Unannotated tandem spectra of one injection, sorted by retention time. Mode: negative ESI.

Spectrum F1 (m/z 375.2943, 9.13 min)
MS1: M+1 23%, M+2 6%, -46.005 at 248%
281.2494 (100)

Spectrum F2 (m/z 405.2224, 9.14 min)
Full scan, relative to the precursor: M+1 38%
201.7673 (8)
330.9273 (8)
389.2551 (39)
390.1973 (11)
405.2234 (100)

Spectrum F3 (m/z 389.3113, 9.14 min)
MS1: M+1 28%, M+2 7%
203.1082 (100)

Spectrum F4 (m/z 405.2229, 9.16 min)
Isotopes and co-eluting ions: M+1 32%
389.2574 (38)
405.2227 (100)

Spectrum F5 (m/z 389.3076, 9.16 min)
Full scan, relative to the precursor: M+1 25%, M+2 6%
329.2502 (100)

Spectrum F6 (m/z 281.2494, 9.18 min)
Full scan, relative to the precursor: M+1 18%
281.2505 (100)

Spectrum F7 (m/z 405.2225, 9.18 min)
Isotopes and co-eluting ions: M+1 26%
237.5125 (10)
389.2574 (50)
390.1972 (13)
405.2243 (100)

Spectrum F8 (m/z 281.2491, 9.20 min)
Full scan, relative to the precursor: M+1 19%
281.2495 (100)

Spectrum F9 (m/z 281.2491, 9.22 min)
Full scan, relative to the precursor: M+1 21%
263.2422 (2)
281.2496 (100)

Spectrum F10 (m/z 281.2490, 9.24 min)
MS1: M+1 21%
252.9296 (2)
281.2493 (100)

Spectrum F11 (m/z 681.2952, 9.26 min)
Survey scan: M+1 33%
116.9279 (29)
126.9045 (100)
681.2978 (44)

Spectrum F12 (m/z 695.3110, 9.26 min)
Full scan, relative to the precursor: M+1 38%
126.9064 (34)
695.3052 (100)

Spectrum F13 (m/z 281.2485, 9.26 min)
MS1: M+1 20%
281.2496 (100)

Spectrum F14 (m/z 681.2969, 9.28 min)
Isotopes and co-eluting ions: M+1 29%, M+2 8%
126.9043 (65)
681.3012 (100)

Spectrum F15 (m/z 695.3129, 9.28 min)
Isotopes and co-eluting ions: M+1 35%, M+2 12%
126.9051 (96)
695.3145 (100)

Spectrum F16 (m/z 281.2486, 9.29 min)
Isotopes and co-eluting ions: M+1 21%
221.9939 (3)
281.2494 (100)

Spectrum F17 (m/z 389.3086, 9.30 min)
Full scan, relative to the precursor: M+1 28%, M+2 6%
236.1077 (100)

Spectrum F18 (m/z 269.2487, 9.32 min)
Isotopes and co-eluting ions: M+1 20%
269.2476 (100)

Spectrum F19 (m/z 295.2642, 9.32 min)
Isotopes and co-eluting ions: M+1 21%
295.2642 (100)

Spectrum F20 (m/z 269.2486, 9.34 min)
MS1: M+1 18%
269.2490 (100)

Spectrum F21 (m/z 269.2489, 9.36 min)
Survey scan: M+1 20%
100.9336 (5)
269.2483 (100)

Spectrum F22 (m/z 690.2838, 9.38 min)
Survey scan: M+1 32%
126.9044 (56)
281.2485 (29)
284.2584 (100)
285.2579 (26)
472.3644 (28)

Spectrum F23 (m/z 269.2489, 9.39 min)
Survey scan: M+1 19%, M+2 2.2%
188.1093 (6)
269.2484 (100)

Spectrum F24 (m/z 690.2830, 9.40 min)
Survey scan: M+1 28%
126.9060 (25)
284.2575 (100)
285.2618 (20)
642.5780 (18)

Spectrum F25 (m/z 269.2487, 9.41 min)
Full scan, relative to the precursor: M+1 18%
251.2355 (7)
269.2505 (100)

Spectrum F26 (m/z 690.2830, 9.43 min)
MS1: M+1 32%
126.9060 (49)
284.2596 (100)

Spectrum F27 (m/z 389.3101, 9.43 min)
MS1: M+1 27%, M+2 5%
329.2878 (100)

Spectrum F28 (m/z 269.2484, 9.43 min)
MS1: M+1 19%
269.2493 (100)

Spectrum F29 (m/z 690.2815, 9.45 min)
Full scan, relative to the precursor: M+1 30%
126.9048 (28)
284.2573 (100)
285.2585 (12)
642.5723 (15)
643.5762 (15)

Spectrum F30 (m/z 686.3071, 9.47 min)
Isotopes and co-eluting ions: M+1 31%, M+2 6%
126.9052 (93)
312.2940 (38)
516.2841 (47)
641.5706 (100)

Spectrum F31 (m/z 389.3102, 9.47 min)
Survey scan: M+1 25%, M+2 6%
325.2602 (100)

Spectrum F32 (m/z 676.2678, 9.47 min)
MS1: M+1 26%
126.9073 (100)

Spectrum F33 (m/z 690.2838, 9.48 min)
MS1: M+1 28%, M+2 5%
126.9051 (41)
216.8343 (19)
255.2332 (24)
282.2538 (22)
284.2576 (100)
642.5739 (26)

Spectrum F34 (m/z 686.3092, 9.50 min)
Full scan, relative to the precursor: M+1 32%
116.9129 (33)
126.9030 (66)
641.5692 (100)
642.5614 (37)
684.6198 (48)

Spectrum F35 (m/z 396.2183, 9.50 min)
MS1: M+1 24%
396.2180 (100)

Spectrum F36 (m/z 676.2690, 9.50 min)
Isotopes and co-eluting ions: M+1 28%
126.9062 (100)
269.2453 (77)

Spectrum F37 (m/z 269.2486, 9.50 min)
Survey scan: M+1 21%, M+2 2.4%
269.2488 (100)

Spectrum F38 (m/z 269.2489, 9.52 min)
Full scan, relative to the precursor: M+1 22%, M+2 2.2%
269.2483 (100)

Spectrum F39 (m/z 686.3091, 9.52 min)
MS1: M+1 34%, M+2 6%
126.9046 (91)
312.2919 (27)
641.5767 (100)
642.5812 (42)

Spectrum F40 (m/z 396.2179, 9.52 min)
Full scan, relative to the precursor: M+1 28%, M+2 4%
233.1742 (4)
396.2173 (100)

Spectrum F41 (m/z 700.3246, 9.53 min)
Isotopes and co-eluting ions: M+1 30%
126.9053 (19)
264.9916 (16)
312.2900 (98)
313.2918 (13)
313.2981 (13)
368.3746 (13)
456.2616 (16)
476.2740 (19)
496.2869 (16)
540.2610 (20)
560.2778 (13)
641.5745 (100)
642.5817 (29)

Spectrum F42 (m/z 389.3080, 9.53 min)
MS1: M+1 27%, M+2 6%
329.2889 (100)

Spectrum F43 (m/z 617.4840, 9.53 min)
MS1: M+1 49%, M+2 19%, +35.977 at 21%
126.9072 (41)
363.1847 (100)
364.1908 (36)
531.3651 (60)
531.3781 (64)
532.3789 (50)
601.4482 (90)
602.4537 (82)
617.4755 (29)

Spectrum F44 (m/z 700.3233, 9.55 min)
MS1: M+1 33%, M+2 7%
126.9074 (15)
180.9896 (7)
305.0016 (9)
312.2923 (100)
313.2962 (23)
476.2680 (18)
496.2807 (10)
516.2870 (10)
560.2812 (8)
641.5717 (74)
642.5759 (39)

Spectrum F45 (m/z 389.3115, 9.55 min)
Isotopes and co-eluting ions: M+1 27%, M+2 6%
329.2897 (100)

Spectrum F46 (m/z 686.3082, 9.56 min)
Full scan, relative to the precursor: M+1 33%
126.9062 (74)
145.0274 (29)
312.2919 (100)
540.2738 (38)
547.9426 (30)
641.5784 (79)
642.5793 (27)

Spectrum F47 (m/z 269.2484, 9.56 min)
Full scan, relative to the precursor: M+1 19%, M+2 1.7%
269.2495 (100)

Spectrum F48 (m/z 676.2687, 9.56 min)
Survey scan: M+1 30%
284.2568 (100)

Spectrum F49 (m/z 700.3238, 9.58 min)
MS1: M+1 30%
126.9061 (14)
227.2000 (16)
264.9908 (12)
312.2909 (100)
313.2943 (27)
368.3599 (9)
457.2705 (6)
476.2783 (7)
496.2670 (5)
496.2852 (6)
516.2889 (12)
641.5751 (49)
642.5756 (11)

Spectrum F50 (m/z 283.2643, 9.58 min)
221.0699 (17)
283.2643 (100)

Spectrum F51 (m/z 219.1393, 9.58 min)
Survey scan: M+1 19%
154.9453 (68)
219.1377 (100)

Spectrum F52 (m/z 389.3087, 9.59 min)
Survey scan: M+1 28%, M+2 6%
329.2908 (100)

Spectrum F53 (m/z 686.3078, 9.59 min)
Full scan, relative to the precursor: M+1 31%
126.9056 (24)
305.0043 (39)
312.2914 (89)
313.2927 (42)
325.0059 (23)
496.2861 (35)
497.2871 (20)
516.2903 (40)
641.5743 (100)
642.5605 (23)
642.5778 (20)

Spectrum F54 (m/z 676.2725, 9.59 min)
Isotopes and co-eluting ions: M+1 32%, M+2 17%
126.9041 (100)

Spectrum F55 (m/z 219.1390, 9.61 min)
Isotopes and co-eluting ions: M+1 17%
174.8411 (100)
219.1386 (96)

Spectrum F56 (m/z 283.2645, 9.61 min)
283.2640 (100)

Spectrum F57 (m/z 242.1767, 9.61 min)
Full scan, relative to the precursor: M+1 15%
225.1508 (100)
242.1746 (48)

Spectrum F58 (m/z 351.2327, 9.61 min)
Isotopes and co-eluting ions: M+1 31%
126.9025 (18)
351.2334 (100)

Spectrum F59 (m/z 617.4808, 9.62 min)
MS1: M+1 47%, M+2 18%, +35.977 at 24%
126.9054 (54)
363.1855 (87)
364.1889 (26)
531.3735 (100)
532.3679 (50)
601.4523 (59)
602.4442 (22)
602.4609 (30)
603.4460 (27)
617.4863 (24)

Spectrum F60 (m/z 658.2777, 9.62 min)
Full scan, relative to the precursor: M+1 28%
126.9050 (100)
611.3305 (54)

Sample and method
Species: Asparagopsis taxiformis
Acquired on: Bruker timsTOF
Preparation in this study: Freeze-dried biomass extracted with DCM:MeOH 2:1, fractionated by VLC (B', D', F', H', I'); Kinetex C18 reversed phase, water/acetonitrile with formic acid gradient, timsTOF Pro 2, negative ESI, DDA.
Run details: material: gametophyte thalli; sampling year: 2021; time: Summer
Data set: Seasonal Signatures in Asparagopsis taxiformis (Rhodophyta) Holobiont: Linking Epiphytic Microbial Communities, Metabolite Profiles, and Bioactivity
